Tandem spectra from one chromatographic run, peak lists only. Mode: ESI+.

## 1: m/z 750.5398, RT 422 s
(99.075;27), (101.091;27), (108.083;29), (117.087;83), (137.105;56), (157.115;26), (166.126;50), (175.133;100), (176.134;24), (195.805;52), (215.142;30), (244.163;25), (291.217;29), (447.296;34)

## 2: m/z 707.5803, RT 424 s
(81.026;16), (87.041;10), (115.071;18), (117.089;25), (137.104;9), (186.124;16), (195.154;22), (233.175;13), (273.186;14), (365.137;82), (366.132;14), (550.393;11), (705.418;9), (707.574;100)

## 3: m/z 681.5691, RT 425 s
(79.067;6), (108.080;5), (175.132;7), (309.269;6), (335.302;5), (337.107;59), (338.103;10), (342.257;6), (365.138;100), (366.139;23), (367.138;8), (424.337;5), (679.592;6), (681.562;43)

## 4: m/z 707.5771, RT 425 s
(87.040;10), (108.081;14), (166.132;15), (175.130;14), (177.072;9), (224.176;9), (233.175;18), (262.182;9), (365.133;100), (366.145;27), (397.415;8), (621.429;9), (669.340;10), (707.578;93)

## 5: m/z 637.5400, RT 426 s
(135.109;9), (207.013;8), (217.057;13), (250.253;10), (283.263;15), (292.162;7), (297.129;7), (337.109;18), (505.036;10), (605.553;8), (634.446;10), (634.500;8), (635.518;7), (637.540;100)

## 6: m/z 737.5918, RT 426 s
(87.041;27), (115.072;28), (117.088;43), (137.106;11), (157.121;20), (175.129;15), (233.174;47), (313.207;12), (433.301;25), (493.946;12), (681.441;12), (735.342;12), (735.564;11), (737.592;100)

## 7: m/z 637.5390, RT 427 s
(131.086;8), (137.110;9), (153.054;5), (181.125;6), (187.091;5), (197.228;6), (204.161;7), (217.094;5), (311.294;14), (338.117;7), (340.096;5), (616.625;9), (635.644;7), (637.537;100)

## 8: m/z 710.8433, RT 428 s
(108.083;37), (117.088;12), (137.103;20), (166.125;17), (175.130;23), (195.801;13), (206.138;12), (215.144;16), (233.173;21), (365.138;69), (366.138;34), (707.453;11), (707.578;100), (708.583;74)

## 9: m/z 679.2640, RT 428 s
(86.091;7), (189.130;7), (193.097;7), (284.280;8), (335.179;7), (337.104;70), (338.114;17), (361.278;7), (365.138;100), (366.130;14), (367.130;13), (511.037;7), (587.418;7), (663.458;7)

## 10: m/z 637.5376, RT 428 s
(89.052;5), (165.089;5), (190.975;6), (231.161;5), (244.156;7), (280.313;5), (303.044;5), (307.081;7), (311.287;14), (496.331;6), (621.474;6), (634.458;6), (634.567;8), (637.538;100)

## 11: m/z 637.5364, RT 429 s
(113.130;4), (137.129;5), (196.070;4), (263.093;6), (283.265;8), (289.200;8), (299.062;5), (309.250;4), (334.203;4), (350.258;4), (399.313;5), (443.998;5), (535.396;4), (637.537;100)

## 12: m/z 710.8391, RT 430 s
(87.039;17), (108.083;18), (117.087;38), (137.101;30), (166.127;27), (196.140;20), (215.147;28), (233.178;21), (291.215;21), (365.136;74), (366.148;37), (425.311;20), (707.575;100), (708.584;64)

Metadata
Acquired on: maXis
Run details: run type: blank
Project: DrugMetabolism
